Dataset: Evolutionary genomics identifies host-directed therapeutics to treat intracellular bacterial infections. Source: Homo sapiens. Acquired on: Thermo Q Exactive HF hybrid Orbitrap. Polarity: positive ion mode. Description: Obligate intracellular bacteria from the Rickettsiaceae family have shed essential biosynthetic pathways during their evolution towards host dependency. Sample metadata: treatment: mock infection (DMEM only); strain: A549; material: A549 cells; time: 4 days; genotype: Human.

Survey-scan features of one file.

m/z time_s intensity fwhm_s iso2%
221.077 578 4.4e5 3 -
271.182 578 2.4e5 4 -
225.016 579 1.5e6 3 -
428.573 579 1.5e6 3 -
140.011 579 9.0e5 3 -
97.028 579 8.4e5 3 -
145.049 579 5.2e5 3 -
642.355 579 5.0e5 4 -
200.619 579 4.2e5 3 -
196.961 579 3.9e5 3 -
127.039 579 3.0e5 4 -
839.413 579 2.8e5 4 -
418.704 579 2.6e5 3 -
574.163 579 2.5e5 2 -
521.067 579 2.6e6 3 5
414.539 579 7.5e5 3 -
781.096 579 6.9e5 3 -
359.014 579 6.5e5 3 -
257.124 579 6.3e5 3 -
423.090 579 4.7e5 3 -
715.843 579 3.8e5 3 -
404.193 579 2.6e5 4 -
184.777 579 2.5e5 12 -
734.612 579 2.4e5 2 -
183.373 579 2.4e5 4 -
65.258 579 2.3e5 3 -
839.697 579 2.3e5 2 -
283.019 580 1.7e6 6 -
85.028 580 6.0e5 3 -
543.048 580 5.6e5 4 -
666.659 580 4.7e5 3 -
204.134 580 4.6e5 2 -
666.372 580 4.4e5 3 -
431.240 580 4.3e5 4 -
414.160 580 3.8e5 2 -
387.199 580 3.7e5 3 -
779.899 580 3.6e5 3 -
404.444 580 2.8e5 3 -
279.702 580 6.2e5 3 -
284.135 580 5.3e5 3 -
464.192 580 4.8e5 3 -
453.748 580 3.7e5 3 -
777.433 580 3.6e5 3 -
232.600 580 2.3e5 3 -
777.601 581 4.4e5 4 -
666.516 581 4.3e5 3 -
245.143 581 2.5e5 2 -
715.593 581 5.0e5 3 -
216.124 581 5.0e5 4 -
214.101 581 4.6e5 2 -
472.073 581 4.3e5 5 -
219.134 581 3.6e5 3 -
77.039 581 3.6e5 6 -
484.754 581 1.2e6 3 -
630.327 581 1.0e6 4 -
222.656 581 5.6e5 3 -
525.274 581 5.5e5 5 -
630.528 581 5.2e5 3 -
320.108 581 4.1e5 3 -
345.105 582 2.6e6 2 -
321.221 582 1.7e6 3 -
74.096 582 1.3e6 3 -
243.109 582 1.3e6 3 -
787.158 582 6.1e5 3 -
525.107 582 6.0e5 3 -
277.152 582 3.9e5 3 -
260.168 582 3.8e5 4 -
213.046 582 3.8e5 6 -
820.692 582 3.6e5 3 -
845.933 582 3.2e5 2 -
612.015 582 3.0e5 2 -
768.122 582 2.8e5 6 -
590.825 582 2.6e5 3 -
845.763 582 2.6e5 3 -
194.032 582 2.5e5 8 -
524.940 582 2.3e5 3 -
630.127 582 1.1e6 3 -
629.927 582 1.0e6 3 -
61.040 582 8.0e5 12 -
629.726 582 7.4e5 3 -
786.906 582 4.1e5 2 -
194.103 582 3.1e5 2 -
584.610 582 2.5e5 3 -
787.408 583 7.4e5 2 -
401.236 583 5.7e5 3 -
820.405 583 3.7e5 3 -
304.186 583 7.3e5 3 -
248.088 583 7.2e5 2 -
359.192 583 4.8e5 4 -
314.668 583 4.8e5 3 -
395.109 583 4.3e5 4 -
250.093 583 3.7e5 4 -
374.129 583 3.7e5 2 -
496.324 583 3.4e5 3 -
417.906 583 3.1e5 2 -
626.355 583 2.8e5 3 -
525.608 583 2.7e5 3 -
298.097 583 2.7e5 6 -
859.429 583 2.3e5 3 -
184.065 584 1.6e6 13 -
248.666 584 1.1e6 3 -
206.055 584 1.1e6 4 -
321.706 584 9.3e5 3 -
370.730 584 7.5e5 3 -
446.236 584 7.0e5 3 -
651.245 584 5.7e5 3 -
859.630 584 4.8e5 2 -
454.155 584 4.2e5 3 -
572.322 584 3.9e5 4 -
634.218 584 3.6e5 2 -
596.820 584 3.4e5 2 -
375.199 584 3.0e5 5 -
787.907 584 2.8e5 4 -
292.103 584 2.8e5 3 -
274.092 584 2.8e5 3 -
734.985 584 2.6e5 2 -
292.697 584 2.2e5 3 -
64.016 584 8.8e5 3 -
214.101 584 6.1e5 3 -
406.248 584 1.4e6 3 -
213.098 584 9.9e5 3 -
288.679 584 6.9e5 3 -
184.091 584 3.0e5 6 -
284.135 585 1.7e6 3 -
184.064 585 1.7e6 9 -
432.220 585 1.4e6 3 -
332.562 585 1.3e6 3 -
762.093 585 6.9e5 3 -
184.119 585 6.0e5 6 -
531.299 585 5.4e5 3 -
875.442 585 3.5e5 2 -
208.653 585 3.5e5 3 -
647.372 585 3.0e5 3 -
875.193 585 2.8e5 3 -
184.094 585 2.6e5 6 -
382.719 585 2.5e5 2 -
136.062 585 2.0e6 2 -
73.789 585 1.0e6 3 -
271.103 585 9.5e5 3 -
270.119 585 7.3e5 6 -
442.763 585 5.9e5 3 -
73.791 585 4.8e5 3 -
166.026 585 4.3e5 3 -
676.142 585 3.9e5 3 -
624.521 585 3.5e5 2 -
735.129 585 3.3e5 5 -
747.059 585 3.3e5 2 -
686.097 585 3.3e5 4 -
166.031 585 2.8e5 3 -
393.161 586 6.5e5 3 -
349.731 586 5.9e5 3 -
214.101 586 4.7e5 5 -
675.741 586 3.1e5 3 -
676.342 586 2.9e5 4 -
624.721 586 2.4e5 4 -
675.942 586 5.2e5 3 -
516.259 586 2.6e5 3 -
136.062 587 2.6e6 4 -
303.177 587 7.4e5 3 -
514.606 587 6.4e5 2 -
127.039 587 3.8e5 1 -
285.119 587 1.1e6 3 -
680.341 587 6.1e5 3 -
673.339 587 2.5e6 3 -
672.938 587 1.6e6 3 -
673.539 587 1.5e6 3 -
305.182 587 1.3e6 3 -
673.739 587 9.1e5 3 -
251.166 587 3.6e5 3 -
841.421 587 3.3e5 3 -
740.971 587 2.4e5 3 -
243.109 588 1.4e6 3 -
418.261 588 8.5e5 4 -
756.069 588 4.8e5 3 -
184.121 588 3.9e5 4 -
184.986 588 3.6e5 18 -
841.170 588 2.3e5 3 -
109.028 588 2.3e5 4 -
278.694 588 2.0e6 3 -
243.026 588 1.6e6 4 -
401.061 588 1.3e6 3 -
277.139 588 1.0e6 3 -
522.939 588 3.6e5 3 -
521.066 588 3.0e5 3 -
225.016 589 1.8e6 4 -
127.039 589 1.4e6 4 -
283.019 589 9.0e5 4 -
122.081 589 7.6e5 27 -
444.103 589 6.5e5 4 -
207.005 589 4.1e5 4 -
692.893 589 3.3e5 3 -
462.265 589 4.1e5 3 -
262.151 590 2.3e6 4 -
715.859 590 1.5e6 3 -
275.171 590 1.2e6 3 -
307.703 590 4.0e5 3 -
214.074 590 2.3e5 6 -
289.162 590 1.5e6 3 -
215.648 590 5.6e5 3 -
357.055 590 3.3e5 2 -
342.141 590 2.4e5 3 -
310.008 590 4.6e5 4 -
488.283 590 3.6e5 3 -
613.994 590 3.1e5 3 -
503.756 590 3.0e5 2 -
489.114 591 1.4e6 3 -
373.544 591 1.4e6 3 -
399.240 591 1.2e6 3 -
206.127 591 1.0e6 4 -
411.246 591 5.2e5 3 -
582.060 591 4.1e5 3 -
474.920 591 2.6e5 2 -
433.204 591 2.5e5 3 -
412.249 591 2.4e5 3 -
463.270 591 6.7e5 3 -
283.666 591 2.6e5 3 -
309.182 592 8.3e5 3 -
361.183 592 4.7e5 3 -
261.156 592 1.2e6 3 -
532.187 592 5.9e5 2 -
356.075 592 4.7e5 2 -
427.751 592 4.2e5 3 -
77.039 592 2.9e5 2 -
704.768 592 2.7e5 2 -
184.030 592 2.6e5 3 -
372.740 592 2.5e5 2 -
184.056 592 2.4e5 7 -
285.503 592 2.4e5 2 -
279.677 592 2.3e5 3 -
271.103 593 1.7e6 3 -
93.074 593 1.5e6 23 -
74.096 593 1.3e6 11 -
106.086 593 1.3e6 26 -
283.164 593 1.0e6 3 -
324.059 593 9.2e5 6 -
708.255 593 3.6e5 3 -
333.177 593 3.4e5 5 -
201.645 593 2.4e5 5 -
249.176 593 2.4e5 2 -
640.078 593 2.3e5 2 -
392.551 593 9.4e5 3 -
458.723 593 5.5e5 3 -
510.323 593 3.3e5 8 -
112.050 593 2.4e5 4 -
335.716 593 2.3e5 3 -
420.253 593 2.0e6 3 -
262.140 593 1.6e6 7 -
615.154 593 1.3e6 3 -
264.679 593 5.4e5 3 -
795.662 593 4.3e5 3 -
510.725 593 4.1e5 5 -
630.071 594 7.2e5 5 -
795.912 594 5.9e5 3 -
510.524 594 3.9e5 6 -
77.039 594 3.1e5 3 -
795.411 594 3.0e5 2 -
405.009 594 2.8e5 3 -
381.716 594 2.8e5 3 -
144.065 594 1.4e6 3 -
96.044 594 1.0e6 3 -
436.738 594 1.0e6 3 -
706.065 594 9.1e5 5 -
168.065 594 7.8e5 3 -
67.564 594 6.6e5 3 -
126.055 594 6.1e5 4 -
422.036 594 4.3e5 3 -
67.565 594 3.4e5 3 -
69.456 594 3.0e5 3 -
152.019 594 2.8e5 3 -
311.674 595 6.9e5 3 -
241.031 595 4.2e5 4 -
98.060 595 3.4e5 4 -
718.372 595 3.3e5 3 -
510.925 595 2.8e5 4 -
507.520 595 2.6e5 6 -
214.101 595 5.1e5 13 -
291.130 595 3.3e5 3 -
505.519 595 3.0e5 7 -
255.158 595 2.6e5 3 -
214.105 595 2.4e5 8 -
470.926 595 4.6e5 3 -
505.118 596 1.4e6 5 -
504.717 596 1.2e6 6 -
505.319 596 8.4e5 5 -
717.705 596 5.5e5 3 -
187.642 596 3.7e5 3 -
378.206 596 2.7e5 3 -
504.917 596 2.3e6 5 -
339.193 596 6.4e5 3 -
300.695 596 6.4e5 3 -
271.687 596 4.5e5 3 -
319.161 596 3.5e5 3 -
630.895 596 3.0e5 4 -
775.496 596 3.0e5 3 -
95.049 597 8.1e5 24 -
508.286 597 8.0e5 3 -
411.230 597 3.4e5 3 -
206.055 597 3.2e5 3 -
630.644 597 3.0e5 5 -
214.074 597 2.6e5 8 -
340.081 597 2.4e6 2 -
476.278 597 1.8e6 3 -
252.162 597 8.3e5 3 -
457.220 597 3.2e5 2 -
252.169 597 3.0e5 4 -
391.182 597 2.8e5 3 -
499.111 597 2.7e5 5 -
529.289 598 1.2e6 3 -
793.430 598 6.2e5 3 -
309.165 598 4.6e5 5 -
603.353 598 3.6e5 3 -
499.512 598 2.5e5 5 -
377.166 598 2.4e5 2 -
427.921 598 6.8e5 3 -
180.088 598 5.6e5 3 -
216.152 598 3.6e5 5 -
430.240 598 3.5e5 3 -
287.163 598 3.5e5 3 -
499.311 598 3.2e5 3 -
542.068 598 3.2e5 3 -
100.076 599 1.8e6 41 -
554.078 599 1.5e6 3 -
321.177 599 1.4e6 3 -
451.167 599 6.0e5 3 -
184.065 599 5.4e5 6 -
517.936 599 3.1e5 3 -
431.297 599 3.0e5 4 -
133.028 599 2.5e5 2 -
458.991 599 2.8e5 3 -
458.741 599 2.2e5 3 -
187.000 599 1.1e6 7 -
208.982 599 3.1e5 4 -
204.027 599 2.4e5 5 -
330.208 600 1.7e6 3 -
652.315 600 3.1e5 3 -
422.706 601 1.8e6 3 -
173.134 601 3.0e5 3 -
298.052 601 1.1e6 3 -
469.270 601 6.1e5 4 -
589.045 602 6.7e5 2 -
306.197 602 4.7e5 3 -
473.199 602 2.9e5 3 -
249.163 602 2.3e5 3 -
349.203 602 2.3e5 3 -
95.049 602 7.3e5 8 -
77.039 602 3.6e5 6 -
184.070 603 1.4e6 3 -
567.062 603 1.1e6 3 -
61.040 603 8.9e5 18 -
64.897 603 7.1e5 3 -
97.028 603 5.2e5 3 -
135.101 603 5.0e5 103 -
443.758 603 4.7e5 2 -
665.039 603 4.4e5 3 -
273.174 603 4.1e5 4 -
292.043 603 3.8e5 4 -
64.899 603 3.3e5 3 -
640.078 603 3.0e5 2 -
146.020 603 2.9e5 3 -
779.609 603 2.9e5 3 -
214.640 603 2.8e5 6 -
779.700 603 2.7e5 3 -
675.061 603 2.5e5 3 -
128.019 603 1.5e6 2 -
261.037 603 1.2e6 4 -
589.030 603 8.3e5 3 20
156.592 603 7.9e5 5 -
505.256 603 2.3e5 3 -
475.952 604 8.3e5 3 -
200.637 604 3.4e5 4 -
713.425 605 4.5e5 4 -
444.732 605 4.5e5 4 -
538.083 605 2.4e5 3 -
74.096 605 1.2e6 7 -
462.262 605 5.1e5 3 -
347.229 605 3.4e5 2 -
590.089 606 1.2e6 3 -
444.031 606 4.0e5 3 -
439.893 606 3.5e5 3 -
61.040 606 8.6e5 3 -
449.063 606 4.0e5 3 25
82.537 607 7.7e5 9 -
95.049 607 7.5e5 3 -
319.672 607 2.8e5 5 -
123.040 607 1.4e6 11 -
94.045 607 1.1e6 9 -
155.030 607 9.4e5 11 14
207.985 607 6.1e5 6 -
129.020 607 4.1e5 11 -
669.617 607 3.7e5 4 -
241.999 607 3.3e5 3 -
225.996 607 2.4e5 6 -
169.046 608 1.9e6 11 15
192.062 608 1.2e6 11 15
265.015 608 1.2e6 5 27
355.019 608 1.1e6 3 -
203.006 608 8.7e5 6 -
111.009 608 5.4e5 12 -
77.039 608 3.7e5 6 -
316.987 608 3.4e5 3 24
